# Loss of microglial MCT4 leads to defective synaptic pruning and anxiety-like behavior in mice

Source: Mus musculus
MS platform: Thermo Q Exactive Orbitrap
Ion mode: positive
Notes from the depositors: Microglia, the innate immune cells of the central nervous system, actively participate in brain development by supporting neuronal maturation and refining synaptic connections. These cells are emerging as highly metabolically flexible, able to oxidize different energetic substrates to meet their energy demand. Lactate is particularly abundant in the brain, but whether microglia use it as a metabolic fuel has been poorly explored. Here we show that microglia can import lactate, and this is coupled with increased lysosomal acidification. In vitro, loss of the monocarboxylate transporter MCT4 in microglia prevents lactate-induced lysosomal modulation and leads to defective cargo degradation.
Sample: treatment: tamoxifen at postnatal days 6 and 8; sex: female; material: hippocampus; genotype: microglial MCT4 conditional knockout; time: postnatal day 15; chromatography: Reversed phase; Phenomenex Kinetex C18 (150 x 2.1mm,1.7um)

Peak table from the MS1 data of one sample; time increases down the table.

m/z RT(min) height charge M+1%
116.524 1.81 5.4e4 - -
199.181 1.81 5.3e4 - -
195.138 1.81 4.6e4 - -
116.053 1.81 4.5e4 - -
67.996 1.81 3.5e4 - -
194.115 1.81 6.3e5 - -
172.133 1.81 5.5e5 - -
155.107 1.81 1.1e5 - -
104.107 1.81 8.3e4 - -
154.980 1.81 7.8e4 - -
302.305 1.81 7.5e4 - -
207.018 1.81 6.7e4 - -
84.081 1.81 6.1e4 - -
114.558 1.81 6.1e4 - -
82.537 1.81 4.7e4 - -
123.545 1.81 4.6e4 - -
242.022 1.81 3.2e4 - -
137.006 1.82 1.1e5 - -
257.168 1.82 4.2e4 - -
404.222 1.83 3.6e5 - -
117.066 1.83 7.2e4 - -
223.181 1.83 6.2e4 - -
413.780 1.83 3.9e4 - -
518.322 1.83 3.9e4 - -
354.932 1.83 3.8e4 - -
88.509 1.83 3.6e5 - -
181.015 1.83 2.5e5 - -
205.017 1.83 2.2e5 - -
95.060 1.83 1.5e5 - -
183.010 1.83 1.2e5 - -
84.066 1.83 1.1e5 - -
85.067 1.83 9.7e4 - -
296.147 1.83 8.9e4 - -
310.162 1.83 8.6e4 - -
163.991 1.83 8.5e4 - -
411.264 1.83 6.7e4 - -
112.519 1.83 6.1e4 - -
330.228 1.83 5.5e4 - -
419.751 1.83 5.0e4 - -
139.999 1.83 4.6e4 - -
